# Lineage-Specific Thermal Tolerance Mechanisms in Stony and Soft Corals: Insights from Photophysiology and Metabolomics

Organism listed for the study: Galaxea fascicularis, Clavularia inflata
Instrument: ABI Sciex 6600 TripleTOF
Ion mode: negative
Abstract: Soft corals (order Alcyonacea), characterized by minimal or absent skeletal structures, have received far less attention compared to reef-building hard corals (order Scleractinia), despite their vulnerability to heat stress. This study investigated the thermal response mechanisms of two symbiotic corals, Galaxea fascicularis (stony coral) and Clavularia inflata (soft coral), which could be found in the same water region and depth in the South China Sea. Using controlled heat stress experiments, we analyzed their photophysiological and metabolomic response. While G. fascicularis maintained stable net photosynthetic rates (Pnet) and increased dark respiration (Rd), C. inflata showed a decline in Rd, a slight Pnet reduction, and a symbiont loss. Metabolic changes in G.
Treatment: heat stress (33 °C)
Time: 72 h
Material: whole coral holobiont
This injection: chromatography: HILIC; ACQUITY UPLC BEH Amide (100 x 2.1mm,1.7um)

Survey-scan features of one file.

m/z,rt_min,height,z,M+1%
112.015,9.93,3.0e6,1,6
82.030,9.93,3.0e6,-,-
90.010,9.93,1.9e6,-,-
103.015,9.93,1.6e6,-,-
76.970,9.93,7.4e5,-,-
246.981,9.94,5.8e5,-,-
116.025,9.95,2.6e6,-,-
124.052,9.95,2.0e6,-,-
91.030,9.97,8.6e6,-,-
87.020,9.97,7.6e6,-,-
126.971,9.97,6.6e6,-,-
93.009,9.98,5.5e6,-,-
94.981,9.98,2.6e6,-,-
254.961,9.98,5.7e5,-,-
276.943,9.99,6.2e5,-,-
126.970,10.02,7.1e6,-,-
98.025,10.02,3.0e6,-,-
89.015,10.02,1.8e6,-,-
124.052,10.03,2.2e6,-,-
118.005,10.03,2.1e6,-,-
103.015,10.03,1.9e6,-,-
313.931,10.03,6.1e5,-,-
120.031,10.03,4.7e5,-,-
79.030,10.04,9.3e6,-,-
112.015,10.04,3.4e6,-,-
135.020,10.05,7.5e6,-,-
94.981,10.05,3.2e6,-,-
113.036,10.05,2.3e6,1,6
76.970,10.05,1.0e6,-,-
116.025,10.07,3.7e6,-,-
118.041,10.07,1.8e6,-,-
86.000,10.09,3.4e6,-,-
546.401,10.09,9.3e5,-,-
373.202,10.09,4.8e5,-,-
118.005,10.10,2.6e6,-,-
122.036,10.10,2.0e6,-,-
120.057,10.10,1.8e6,-,-
122.000,10.10,1.6e6,-,-
93.009,10.13,7.7e6,-,-
405.278,10.13,3.0e6,1,26
301.217,10.13,2.6e6,1,18
109.041,10.13,2.6e6,-,-
304.236,10.13,1.6e6,-,-
275.202,10.13,1.1e6,-,-
277.217,10.13,9.8e5,-,-
403.262,10.13,9.7e5,-,-
253.217,10.13,8.1e5,-,-
412.250,10.13,7.2e5,-,-
377.246,10.13,5.5e5,-,-
391.262,10.13,5.2e5,-,-
112.015,10.14,3.2e6,-,-
74.025,10.14,1.3e6,-,-
87.020,10.15,9.6e6,-,-
82.041,10.15,5.7e6,-,-
94.981,10.15,4.3e6,-,-
105.046,10.15,2.8e6,-,-
113.036,10.15,2.4e6,-,-
86.025,10.16,2.1e6,-,-
194.940,10.16,6.1e5,-,-
95.025,10.17,2.5e6,1,6
336.899,10.17,1.5e6,1,22
135.020,10.18,9.4e6,1,8
303.233,10.18,7.8e6,-,-
90.010,10.18,5.0e6,-,-
255.233,10.18,3.4e6,1,13
279.233,10.18,2.0e6,-,-
281.249,10.18,1.6e6,-,-
283.264,10.18,1.2e6,1,26
327.233,10.18,1.0e6,-,-
110.036,10.19,5.4e6,-,-
109.041,10.19,2.9e6,1,7
96.057,10.19,1.6e6,-,-
601.361,10.19,6.6e5,1,30
358.880,10.19,5.7e5,-,-
105.046,10.21,3.3e6,1,7
82.030,10.23,4.3e6,1,5
118.041,10.23,2.6e6,-,-
106.005,10.23,2.1e6,-,-
272.883,10.23,6.8e5,-,-
93.046,10.23,6.8e5,-,-
87.020,10.24,9.4e6,-,-
116.929,10.24,3.2e6,-,-
112.040,10.24,5.6e5,-,-
343.898,10.24,5.3e5,-,-
258.921,10.25,2.1e6,-,-
276.932,10.25,1.3e6,-,-
339.927,10.25,6.9e5,-,-
95.980,10.26,5.3e5,-,-
99.020,10.27,8.9e6,-,-
128.968,10.27,6.0e6,-,-
257.925,10.27,6.2e5,-,-
94.981,10.28,8.4e6,-,-
108.020,10.28,8.1e6,-,-
120.057,10.28,2.9e6,-,-
76.970,10.28,2.6e6,-,-
103.015,10.28,2.5e6,-,-
106.005,10.29,3.2e6,-,-
198.954,10.29,5.4e5,-,-
82.030,10.31,3.5e6,-,-
118.041,10.33,2.5e6,-,-
106.005,10.35,3.5e6,-,-
87.020,10.38,5.9e6,-,-
110.036,10.38,5.0e6,-,-
102.010,10.38,2.7e6,-,-
122.000,10.39,6.6e6,-,-
106.005,10.40,4.3e6,-,-
110.940,10.40,2.3e6,-,-
117.021,10.41,5.6e6,-,-
116.025,10.43,8.9e6,-,-
110.036,10.45,5.1e6,-,-
305.820,10.45,8.4e5,-,-
99.020,10.46,8.8e6,-,-
87.020,10.46,5.3e6,-,-
120.057,10.46,2.8e6,-,-
109.024,10.46,5.2e5,-,-
137.941,10.47,4.6e6,-,-
103.015,10.47,4.3e6,-,-
121.004,10.47,3.9e6,-,-
94.005,10.47,2.4e6,-,-
377.804,10.47,1.4e6,-,-
304.812,10.47,1.1e6,-,-
149.987,10.47,4.7e5,-,-
139.938,10.48,6.8e5,-,-
110.036,10.49,5.3e6,-,-
100.999,10.49,4.2e6,-,-
188.398,10.50,2.5e6,-,-
128.025,10.51,6.7e5,-,-
114.010,10.53,3.2e6,-,-
110.036,10.54,5.3e6,-,-
102.010,10.54,2.9e6,-,-
104.025,10.54,2.4e6,-,-
134.895,10.55,5.4e5,-,-
106.005,10.56,4.5e6,-,-
94.005,10.56,2.5e6,-,-
91.013,10.56,1.2e6,-,-
96.970,10.56,6.8e5,-,-
99.020,10.59,8.7e6,-,-
87.020,10.59,5.7e6,-,-
136.943,10.59,2.4e6,-,-
103.015,10.60,4.3e6,-,-
184.000,10.61,9.2e5,-,-
110.940,10.65,3.8e6,-,-
184.938,10.66,6.0e5,-,-
110.036,10.68,5.3e6,-,-
74.004,10.69,1.1e6,-,-
99.020,10.71,9.3e6,-,-
94.981,10.73,5.0e6,-,-
108.020,10.75,8.8e6,-,-
110.000,10.78,2.4e6,-,-
87.020,10.80,7.3e6,-,-
122.036,10.88,3.5e6,-,-
103.015,10.89,4.5e6,-,-
82.030,10.89,4.0e6,-,-
80.034,10.89,7.0e5,-,-
87.020,10.90,8.7e6,1,3
103.030,10.90,5.7e5,-,-
94.981,10.91,6.3e6,-,-
106.005,10.91,3.8e6,-,-
118.041,10.92,2.4e6,-,-
99.020,10.94,9.6e6,-,-
112.015,10.94,3.3e6,-,-
81.046,10.94,1.0e6,-,-
92.028,10.96,4.9e5,-,-
103.015,11.01,4.7e6,-,-
87.020,11.03,7.1e6,-,-
94.981,11.07,5.2e6,-,-
103.015,11.09,5.2e6,-,-
79.030,11.20,9.6e6,-,-
106.005,11.20,4.4e6,1,6
113.015,11.20,6.0e5,-,-
115.015,11.20,4.7e5,-,-
79.030,11.29,8.6e6,-,-
101.983,11.29,4.7e5,-,-
89.014,11.31,6.8e6,1,8
94.005,11.36,1.9e6,-,-
87.020,11.37,5.9e6,-,-
117.021,11.37,5.4e6,1,6
82.030,11.37,3.9e6,-,-
140.025,11.38,7.5e5,-,-
106.005,11.39,4.5e6,-,-
103.015,11.44,7.4e6,1,3
89.015,11.44,2.7e6,-,-
93.009,11.58,9.6e6,-,-
89.014,11.58,2.5e6,-,-
103.015,11.63,7.2e6,-,-
101.983,11.76,4.7e5,-,-
89.015,11.81,3.3e6,-,-
79.030,11.82,6.5e6,-,-
121.004,11.82,3.6e6,-,-
116.025,11.89,6.9e6,-,-
89.015,11.89,2.9e6,-,-
103.015,11.94,8.1e6,-,-
